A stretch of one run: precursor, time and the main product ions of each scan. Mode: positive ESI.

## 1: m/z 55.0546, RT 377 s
m/z, Int.
51.023, 124
51.918, 89
53.003, 1579
53.039, 3325
55.055, 9999

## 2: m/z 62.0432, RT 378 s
m/z, Int.
58.327, 132
59.521, 151
62.043, 9999

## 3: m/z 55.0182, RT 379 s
m/z, Int.
51.023, 349
53.003, 4438
53.014, 557
53.039, 9999
55.018, 1553

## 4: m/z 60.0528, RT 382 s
m/z, Int.
54.006, 119
60.053, 9999

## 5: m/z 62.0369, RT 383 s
m/z, Int.
55.267, 205
59.274, 245
62.037, 9999

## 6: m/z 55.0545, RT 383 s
m/z, Int.
51.023, 185
53.003, 1588
53.039, 3569
55.055, 9999

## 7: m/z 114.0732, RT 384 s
m/z, Int.
72.081, 435
72.937, 9999
73.047, 432
86.071, 925
90.948, 6005
91.057, 2248
104.082, 233
108.958, 1451

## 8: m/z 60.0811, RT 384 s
m/z, Int.
52.976, 111
54.006, 275
60.081, 9999

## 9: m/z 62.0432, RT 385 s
m/z, Int.
62.037, 6503
62.043, 9999

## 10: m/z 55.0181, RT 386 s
m/z, Int.
51.023, 568
53.003, 4646
53.039, 9999
55.018, 1307

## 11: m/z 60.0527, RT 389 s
m/z, Int.
54.006, 120
60.053, 9999

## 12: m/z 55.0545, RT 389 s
m/z, Int.
51.023, 244
53.003, 1391
53.039, 3715
55.055, 9999

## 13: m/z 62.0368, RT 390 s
m/z, Int.
51.143, 223
53.626, 261
62.037, 9999

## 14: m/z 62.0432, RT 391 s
m/z, Int.
62.037, 6459
62.043, 9999

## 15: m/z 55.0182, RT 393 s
m/z, Int.
51.023, 301
53.003, 3877
53.039, 9999
55.018, 1879

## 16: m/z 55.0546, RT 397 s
m/z, Int.
50.016, 88
51.023, 86
53.003, 1448
53.039, 3620
55.055, 9999

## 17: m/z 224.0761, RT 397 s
m/z, Int.
116.966, 3300
139.982, 4577
142.982, 1611
156.997, 9999
159.013, 1723
182.030, 940
185.029, 756
197.029, 3017
199.045, 9018
201.060, 5307

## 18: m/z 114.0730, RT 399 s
m/z, Int.
72.081, 265
72.937, 9999
73.047, 338
86.071, 536
90.948, 5395
91.057, 1294
108.958, 1089

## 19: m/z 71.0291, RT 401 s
m/z, Int.
53.002, 2597
53.039, 2326
53.288, 557
55.935, 1877
58.998, 1921
59.521, 9999
60.022, 659
64.687, 622
68.526, 6012
71.029, 5797

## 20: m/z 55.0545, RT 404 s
m/z, Int.
51.023, 225
51.901, 96
53.003, 1601
53.039, 3701
55.055, 9999

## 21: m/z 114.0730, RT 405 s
m/z, Int.
72.081, 332
72.937, 9999
73.047, 373
86.071, 638
90.948, 5776
91.057, 1521
108.958, 1299

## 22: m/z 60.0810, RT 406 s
m/z, Int.
60.045, 9999
60.053, 2844
60.081, 3947

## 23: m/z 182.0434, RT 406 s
m/z, Int.
58.029, 475
68.037, 1057
83.048, 452
108.044, 294
111.043, 995
116.966, 833
136.076, 268
139.982, 1684
157.048, 7826
182.043, 9999

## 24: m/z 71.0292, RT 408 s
m/z, Int.
53.003, 2769
53.039, 2352
55.935, 1165
56.965, 1128
58.998, 2238
59.521, 9999
60.415, 757
61.029, 810
68.526, 6792
71.029, 6558

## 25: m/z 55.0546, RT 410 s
m/z, Int.
51.023, 94
53.003, 1637
53.014, 231
53.039, 3776
55.055, 9999

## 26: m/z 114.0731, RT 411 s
m/z, Int.
72.081, 405
72.937, 9999
73.047, 484
86.071, 712
90.948, 6376
91.057, 2037
104.082, 208
108.958, 1712

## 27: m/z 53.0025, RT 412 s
m/z, Int.
50.015, 121
51.023, 398
53.003, 9999

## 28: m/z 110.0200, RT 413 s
m/z, Int.
82.037, 1003
82.065, 5996
86.993, 2543
87.004, 1810
100.024, 4057
105.003, 9999

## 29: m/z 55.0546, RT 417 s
m/z, Int.
51.023, 113
53.003, 1887
53.039, 3574
55.055, 9999

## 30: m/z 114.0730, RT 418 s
m/z, Int.
72.081, 401
72.937, 9999
73.047, 478
86.071, 577
90.948, 6186
91.057, 1942
108.958, 1616

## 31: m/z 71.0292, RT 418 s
m/z, Int.
51.945, 674
53.003, 1735
53.039, 1693
55.935, 779
56.965, 1450
58.998, 2337
59.521, 9999
62.024, 869
68.527, 3954
71.029, 7580

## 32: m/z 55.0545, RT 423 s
m/z, Int.
51.023, 213
53.003, 1597
53.039, 3420
55.055, 9999

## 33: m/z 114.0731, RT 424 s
m/z, Int.
72.081, 457
72.937, 9999
73.047, 534
86.071, 579
90.948, 5986
91.057, 2331
108.958, 1566

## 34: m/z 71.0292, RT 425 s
m/z, Int.
53.003, 2254
53.039, 3105
55.099, 866
55.935, 1474
58.998, 3421
59.521, 9999
60.022, 2129
65.029, 961
68.526, 8004
71.029, 9062

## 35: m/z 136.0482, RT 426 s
m/z, Int.
55.935, 6274
72.937, 3371
76.933, 3216
90.948, 3288
91.054, 9999
94.943, 1519
117.959, 4352
125.961, 2437
126.956, 1517
136.049, 5572

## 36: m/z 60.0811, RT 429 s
m/z, Int.
60.045, 9999
60.081, 2389

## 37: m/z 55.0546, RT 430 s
m/z, Int.
51.023, 226
53.003, 1898
53.039, 3867
55.055, 9999

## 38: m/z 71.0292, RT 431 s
m/z, Int.
53.003, 1317
53.039, 777
53.779, 738
55.935, 1165
56.965, 1054
57.637, 675
58.998, 1875
59.521, 9999
68.526, 6555
71.029, 5624

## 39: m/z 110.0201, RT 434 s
m/z, Int.
63.961, 1176
82.037, 1542
82.065, 6168
86.993, 4676
87.004, 3926
96.009, 1871
100.025, 6052
105.003, 9999

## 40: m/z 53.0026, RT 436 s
m/z, Int.
50.016, 89
51.023, 347
53.003, 9999

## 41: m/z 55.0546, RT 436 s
m/z, Int.
51.023, 116
53.003, 1759
53.039, 3459
55.055, 9999

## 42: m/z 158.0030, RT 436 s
m/z, Int.
70.942, 296
88.953, 296
96.044, 787
97.008, 1778
99.044, 307
106.992, 2629
110.060, 346
111.969, 612
125.003, 9999
140.070, 397

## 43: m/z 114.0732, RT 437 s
m/z, Int.
72.081, 399
72.937, 9999
73.047, 531
86.071, 680
90.948, 6259
91.057, 2405
104.082, 213
108.958, 1583

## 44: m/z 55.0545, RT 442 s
m/z, Int.
51.023, 282
53.003, 1748
53.039, 3613
55.055, 9999

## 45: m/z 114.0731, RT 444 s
m/z, Int.
72.081, 429
72.937, 9999
73.047, 619
86.071, 747
90.948, 6137
91.057, 2553
104.082, 209
108.958, 1568

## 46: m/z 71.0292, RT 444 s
m/z, Int.
53.003, 1820
53.039, 1698
55.862, 855
55.935, 1019
56.965, 1300
58.998, 2968
59.521, 9999
60.022, 1580
68.527, 8216
71.029, 9671

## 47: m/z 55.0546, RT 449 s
m/z, Int.
50.015, 103
51.023, 156
53.003, 2015
53.039, 3466
55.055, 9999

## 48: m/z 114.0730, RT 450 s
m/z, Int.
72.081, 413
72.937, 9999
73.047, 612
86.071, 724
90.948, 6288
91.057, 2724
104.082, 227
108.958, 1656

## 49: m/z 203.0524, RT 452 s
m/z, Int.
60.905, 411
96.909, 483
128.070, 675
171.077, 732
203.053, 9999

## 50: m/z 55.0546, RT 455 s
m/z, Int.
51.023, 242
51.065, 103
53.003, 1894
53.039, 3462
55.055, 9999

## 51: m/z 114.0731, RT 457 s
m/z, Int.
72.081, 424
72.937, 9999
73.047, 645
86.071, 700
90.948, 6122
91.057, 2688
104.082, 226
108.958, 1654

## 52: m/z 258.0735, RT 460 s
m/z, Int.
104.107, 5102
146.012, 3322
164.023, 5576
192.019, 1905
194.079, 4379
200.058, 1493
218.069, 7743
228.055, 2512
236.081, 3425
258.072, 9999

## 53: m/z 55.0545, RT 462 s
m/z, Int.
51.023, 200
53.003, 1752
53.039, 3740
55.055, 9999

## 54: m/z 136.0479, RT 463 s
m/z, Int.
55.935, 275
91.054, 9999
117.959, 336
119.049, 220
136.049, 1220

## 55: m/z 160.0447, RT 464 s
m/z, Int.
56.942, 494
72.937, 2281
90.948, 1642
108.958, 576
113.964, 9999
118.065, 582
131.974, 5751
137.029, 3195
141.959, 533
146.034, 3530

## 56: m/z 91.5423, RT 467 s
m/z, Int.
52.019, 9999
65.039, 8460
72.937, 7718
73.047, 7662

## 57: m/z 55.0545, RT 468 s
m/z, Int.
51.023, 184
53.003, 1721
53.039, 3896
55.055, 9999

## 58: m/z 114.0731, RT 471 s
m/z, Int.
72.081, 451
72.937, 9999
73.047, 699
86.071, 834
90.948, 6303
91.057, 3347
104.082, 275
108.958, 1720

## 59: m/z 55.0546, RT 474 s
m/z, Int.
51.023, 124
51.829, 101
53.003, 1738
53.039, 3693
55.055, 9999

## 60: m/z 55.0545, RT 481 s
m/z, Int.
51.023, 215
53.003, 1804
53.039, 3801
55.055, 9999

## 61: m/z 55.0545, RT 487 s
m/z, Int.
50.030, 66
51.023, 122
53.003, 1537
53.039, 3296
55.055, 9999

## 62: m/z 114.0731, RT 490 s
m/z, Int.
72.081, 476
72.937, 9999
73.047, 943
86.071, 873
90.948, 6322
91.057, 3951
104.082, 304
108.958, 1790

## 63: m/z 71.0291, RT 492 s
m/z, Int.
51.210, 673
51.905, 554
53.002, 1605
53.039, 909
56.965, 1495
58.998, 2024
59.521, 9999
65.202, 803
68.526, 4951
71.029, 7006

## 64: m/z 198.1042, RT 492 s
m/z, Int.
125.089, 759
126.092, 325
153.111, 1957
154.087, 9999
155.090, 1605
180.093, 699
198.104, 7094

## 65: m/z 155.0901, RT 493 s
m/z, Int.
72.937, 648
90.948, 463
98.078, 288
113.964, 1527
126.092, 9999
131.974, 1030
155.090, 6386

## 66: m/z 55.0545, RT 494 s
m/z, Int.
51.023, 184
53.003, 1761
53.039, 4074
55.055, 9999

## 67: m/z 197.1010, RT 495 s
m/z, Int.
124.085, 567
125.089, 471
136.075, 302
152.108, 2127
153.084, 9999
154.087, 3332
179.091, 623
197.101, 7729

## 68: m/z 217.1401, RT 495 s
m/z, Int.
141.111, 396
142.108, 290
154.114, 609
155.090, 4345
156.086, 2215
156.097, 1338
170.120, 905
199.108, 9999
200.106, 6440
200.112, 6308

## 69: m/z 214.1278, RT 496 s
m/z, Int.
76.006, 413
140.047, 553
141.001, 1681
153.083, 2573
154.088, 751
158.027, 1362
167.109, 3081
188.154, 363
197.101, 9999

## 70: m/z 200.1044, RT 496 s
m/z, Int.
126.092, 460
127.089, 831
127.098, 703
154.087, 589
154.114, 533
155.090, 3862
155.111, 1831
155.121, 1345
156.087, 9999
156.097, 5605

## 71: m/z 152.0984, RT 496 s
m/z, Int.
107.049, 208
107.960, 343
110.060, 9999
111.044, 327
124.084, 3237
129.020, 335
134.060, 338
152.098, 8334

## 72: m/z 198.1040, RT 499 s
m/z, Int.
125.088, 724
126.092, 270
153.111, 2098
154.087, 9999
155.090, 1766
180.093, 696
198.104, 7182

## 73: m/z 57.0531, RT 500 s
m/z, Int.
53.003, 235
53.998, 51
55.018, 52
55.055, 57
57.053, 9999

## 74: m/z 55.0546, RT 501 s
m/z, Int.
51.023, 105
53.003, 1769
53.039, 3769
55.055, 9999

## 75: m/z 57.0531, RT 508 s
m/z, Int.
53.003, 330
53.998, 58
55.054, 71
57.053, 9999

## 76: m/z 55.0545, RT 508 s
m/z, Int.
51.023, 252
53.003, 1671
53.039, 3737
55.055, 9999

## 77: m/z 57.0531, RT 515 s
m/z, Int.
53.003, 254
57.053, 9999

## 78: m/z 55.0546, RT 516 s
m/z, Int.
51.023, 194
53.003, 1954
53.039, 3803
55.055, 9999

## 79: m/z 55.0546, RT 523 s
m/z, Int.
51.023, 166
52.673, 101
53.003, 1633
53.039, 4106
55.055, 9999

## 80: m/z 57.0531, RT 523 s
m/z, Int.
53.003, 295
57.053, 9999

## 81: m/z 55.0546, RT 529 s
m/z, Int.
51.023, 186
53.003, 1881
53.039, 3667
55.055, 9999

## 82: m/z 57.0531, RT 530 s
m/z, Int.
53.003, 312
55.055, 74
57.053, 9999

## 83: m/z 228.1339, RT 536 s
m/z, Int.
76.030, 389
153.111, 9999
181.125, 522
183.141, 252
228.134, 2142

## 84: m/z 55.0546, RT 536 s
m/z, Int.
51.023, 252
53.003, 1913
53.039, 3881
55.055, 9999

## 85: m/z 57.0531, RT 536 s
m/z, Int.
53.003, 258
57.053, 9999

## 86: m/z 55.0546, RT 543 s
m/z, Int.
51.023, 107
53.003, 1577
53.039, 3554
53.083, 92
55.055, 9999

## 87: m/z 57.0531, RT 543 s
m/z, Int.
53.003, 256
57.053, 9999

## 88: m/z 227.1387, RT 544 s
m/z, Int.
70.065, 738
84.044, 674
86.096, 9999
114.055, 845
114.091, 705
116.071, 1479
181.134, 595
182.154, 434
199.181, 625
227.141, 7114

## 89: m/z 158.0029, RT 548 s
m/z, Int.
53.039, 289
57.991, 233
74.938, 325
97.008, 2575
106.992, 3174
109.087, 312
111.969, 377
112.075, 462
125.003, 9999
158.002, 390

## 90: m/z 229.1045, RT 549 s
m/z, Int.
70.065, 1485
92.080, 741
144.961, 489
168.975, 490
229.105, 9999

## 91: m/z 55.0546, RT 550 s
m/z, Int.
51.023, 174
53.003, 1670
53.039, 3437
55.055, 9999

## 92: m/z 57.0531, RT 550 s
m/z, Int.
53.003, 221
55.055, 53
57.053, 9999

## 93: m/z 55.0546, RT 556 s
m/z, Int.
51.023, 182
53.003, 1780
53.039, 3952
55.055, 9999

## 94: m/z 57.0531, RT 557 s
m/z, Int.
53.003, 236
53.998, 51
57.053, 9999

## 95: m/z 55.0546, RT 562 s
m/z, Int.
51.023, 138
53.003, 1587
53.039, 3923
55.055, 9999

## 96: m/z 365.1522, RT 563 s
m/z, Int.
70.065, 334
86.096, 9999
87.100, 269
102.055, 314
300.099, 285
334.134, 584
347.142, 275
356.147, 3349
357.141, 296
365.150, 1502

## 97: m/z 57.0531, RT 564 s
m/z, Int.
53.003, 231
57.053, 9999

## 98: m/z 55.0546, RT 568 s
m/z, Int.
51.023, 146
53.003, 1509
53.039, 3850
55.055, 9999

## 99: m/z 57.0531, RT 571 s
m/z, Int.
53.003, 255
57.053, 9999

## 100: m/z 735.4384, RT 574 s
m/z, Int.
86.096, 784
185.129, 524
226.119, 1628
227.103, 665
282.180, 554
323.171, 1809
341.182, 1373
438.234, 9999
551.318, 523
620.377, 759

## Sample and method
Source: Homo sapiens
Material: breast milk
Method: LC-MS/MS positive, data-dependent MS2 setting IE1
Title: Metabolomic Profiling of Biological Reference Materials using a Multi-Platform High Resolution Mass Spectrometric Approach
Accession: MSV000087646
